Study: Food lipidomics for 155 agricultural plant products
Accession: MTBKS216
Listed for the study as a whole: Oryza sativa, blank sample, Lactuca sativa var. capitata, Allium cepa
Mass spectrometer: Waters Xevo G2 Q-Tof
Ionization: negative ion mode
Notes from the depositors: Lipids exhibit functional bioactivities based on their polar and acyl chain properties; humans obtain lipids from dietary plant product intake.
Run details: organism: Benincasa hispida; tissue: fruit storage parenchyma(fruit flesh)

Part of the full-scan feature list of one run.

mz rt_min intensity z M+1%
168.887 13.56 3.6e2 - -
174.960 13.56 1.8e2 - -
189.856 13.57 3.5e2 - -
219.847 13.58 4.1e2 - -
141.867 13.58 2.3e2 - -
160.843 13.59 3.7e2 - -
107.026 13.59 2.2e2 - -
121.038 13.59 2.0e2 - -
109.045 13.60 3.3e2 - -
234.759 13.60 1.7e2 - -
136.866 13.61 1.9e2 - -
320.718 13.61 2.4e2 - -
124.049 13.61 2.4e2 - -
276.741 13.61 1.8e2 - -
182.924 13.61 5.0e2 - -
199.809 13.61 2.8e2 - -
210.951 13.61 2.6e2 - -
257.818 13.61 1.8e2 - -
278.739 13.62 1.7e2 - -
134.035 13.62 2.0e2 - -
322.716 13.63 3.3e2 - -
230.768 13.63 2.4e2 - -
318.721 13.64 2.4e2 - -
214.881 13.64 2.4e2 - -
133.038 13.64 1.7e2 - -
187.861 13.65 5.3e2 - -
195.910 13.65 2.6e2 - -
142.878 13.65 2.3e2 - -
189.860 13.65 2.3e2 - -
162.843 13.66 2.8e2 - -
137.008 13.67 2.9e2 - -
144.884 13.67 2.7e2 - -
141.871 13.67 3.8e2 - -
191.858 13.67 1.9e2 - -
142.882 13.68 1.8e2 - -
148.047 13.68 1.7e2 - -
148.052 13.69 4.5e2 - -
182.920 13.69 4.3e2 - -
206.973 13.69 2.8e2 - -
137.012 13.69 2.3e2 - -
278.734 13.70 3.3e2 - -
162.839 13.70 2.5e2 - -
142.885 13.70 2.2e2 - -
205.922 13.70 2.0e2 - -
205.938 13.70 1.6e2 - -
189.858 13.70 4.3e2 - -
320.715 13.70 3.7e2 - -
168.902 13.70 1.7e2 - -
221.841 13.71 5.1e2 - -
144.879 13.71 3.6e2 - -
180.839 13.71 4.8e2 - -
182.924 13.72 3.6e2 - -
322.718 13.72 3.5e2 - -
160.842 13.72 3.0e2 - -
195.909 13.72 3.9e2 - -
166.906 13.72 3.1e2 - -
234.760 13.73 2.5e2 - -
341.052 13.73 2.4e2 - -
170.888 13.73 3.2e2 - -
320.719 13.73 3.4e2 - -
106.040 13.73 2.5e2 - -
221.845 13.74 2.8e2 - -
205.938 13.74 2.1e2 - -
136.866 13.74 3.0e2 - -
162.841 13.75 4.7e2 - -
189.860 13.75 3.7e2 - -
197.808 13.75 5.6e2 - -
107.027 13.75 2.3e2 - -
137.009 13.75 2.2e2 - -
276.744 13.75 2.2e2 - -
168.888 13.75 4.4e2 - -
232.760 13.76 2.7e2 - -
142.879 13.76 1.7e2 - -
219.845 13.76 4.8e2 - -
148.052 13.76 2.6e2 - -
257.822 13.77 2.2e2 - -
136.052 13.77 2.3e2 - -
214.877 13.78 4.1e2 - -
221.845 13.78 4.0e2 - -
195.808 13.79 2.2e2 - -
163.844 13.80 2.7e2 - -
136.865 13.80 2.3e2 - -
141.869 13.80 2.9e2 - -
125.875 13.80 2.2e2 - -
137.010 13.80 2.1e2 - -
180.840 13.81 4.8e2 - -
341.047 13.81 3.1e2 - -
234.761 13.81 2.2e2 - -
134.038 13.81 2.0e2 - -
197.810 13.81 4.8e2 - -
243.904 13.82 3.0e2 - -
144.882 13.82 2.7e2 - -
122.894 13.82 1.8e2 - -
106.040 13.82 1.6e2 - -
146.939 13.82 2.8e2 - -
121.041 13.82 1.6e2 - -
210.947 13.83 4.0e2 - -
199.808 13.83 1.7e2 - -
127.054 13.84 2.8e2 - -
206.975 13.84 2.6e2 - -
106.038 13.84 1.8e2 - -
141.867 13.85 3.4e2 - -
160.844 13.85 2.8e2 - -
142.885 13.85 2.9e2 - -
274.743 13.85 1.7e2 - -
221.847 13.86 3.8e2 - -
124.052 13.86 1.6e2 - -
197.806 13.86 3.4e2 - -
219.846 13.86 5.1e2 - -
210.951 13.86 4.3e2 - -
214.882 13.86 3.3e2 - -
341.054 13.86 2.2e2 - -
136.863 13.86 2.1e2 - -
146.966 13.86 1.6e2 - -
125.033 13.87 1.6e2 - -
168.887 13.87 4.1e2 - -
107.022 13.87 1.7e2 - -
168.906 13.88 2.5e2 - -
255.819 13.88 2.1e2 - -
276.740 13.89 2.9e2 - -
137.010 13.89 2.6e2 - -
322.714 13.89 3.8e2 - -
180.921 13.90 3.8e2 - -
170.882 13.90 2.3e2 - -
144.883 13.90 2.2e2 - -
168.884 13.90 3.2e2 - -
195.907 13.90 2.5e2 - -
187.859 13.91 4.4e2 - -
141.870 13.91 3.6e2 - -
206.972 13.91 2.9e2 - -
243.900 13.91 2.6e2 - -
178.977 13.91 3.9e2 - -
121.042 13.91 1.6e2 - -
199.805 13.92 3.6e2 - -
255.825 13.92 3.2e2 - -
257.819 13.92 2.4e2 - -
320.717 13.92 2.1e2 - -
160.845 13.92 4.3e2 - -
221.845 13.93 4.9e2 - -
142.884 13.93 2.2e2 - -
130.040 13.94 1.6e2 - -
210.951 13.95 3.2e2 - -
180.841 13.96 5.5e2 - -
168.887 13.96 5.0e2 - -
180.923 13.96 4.8e2 - -
180.834 13.96 3.7e2 - -
144.878 13.97 2.8e2 - -
276.735 13.97 1.6e2 - -
107.019 13.97 1.7e2 - -
182.922 13.98 4.4e2 - -
162.843 13.98 3.2e2 - -
230.774 13.98 1.7e2 - -
137.006 13.98 1.6e2 - -
189.860 13.98 4.2e2 - -
195.811 13.99 3.5e2 - -
219.847 14.00 5.6e2 - -
162.839 14.00 5.0e2 - -
320.717 14.00 3.1e2 - -
195.909 14.00 2.5e2 - -
143.866 14.00 1.8e2 - -
168.889 14.01 4.3e2 - -
160.845 14.01 4.1e2 - -
132.869 14.01 3.9e2 - -
257.821 14.01 2.9e2 - -
219.844 14.02 5.2e2 - -
320.726 14.02 2.1e2 - -
210.950 14.02 2.7e2 - -
214.875 14.02 2.6e2 - -
168.885 14.02 4.0e2 - -
255.825 14.02 2.8e2 - -
127.871 14.02 1.6e2 - -
141.867 14.03 3.0e2 - -
123.054 14.03 1.9e2 - -
341.050 14.03 3.1e2 - -
221.841 14.04 5.5e2 - -
178.979 14.04 2.4e2 - -
276.743 14.04 2.3e2 - -
257.826 14.04 3.6e2 - -
106.043 14.04 2.6e2 - -
137.009 14.05 3.0e2 - -
318.722 14.05 1.6e2 - -
214.881 14.06 1.9e2 - -
216.877 14.06 1.9e2 - -
132.869 14.07 5.6e2 - -
160.841 14.07 4.0e2 - -
182.923 14.07 4.0e2 - -
243.899 14.07 3.4e2 - -
221.846 14.07 3.8e2 - -
206.976 14.07 2.1e2 - -
199.810 14.08 3.6e2 - -
134.036 14.08 2.0e2 - -
134.869 14.08 3.9e2 - -
144.883 14.09 2.3e2 - -
214.882 14.09 4.5e2 - -
168.889 14.10 3.8e2 - -
102.951 14.10 1.7e2 - -
320.720 14.11 4.8e2 - -
162.843 14.11 2.9e2 - -
127.051 14.11 1.6e2 - -
257.820 14.12 2.4e2 - -
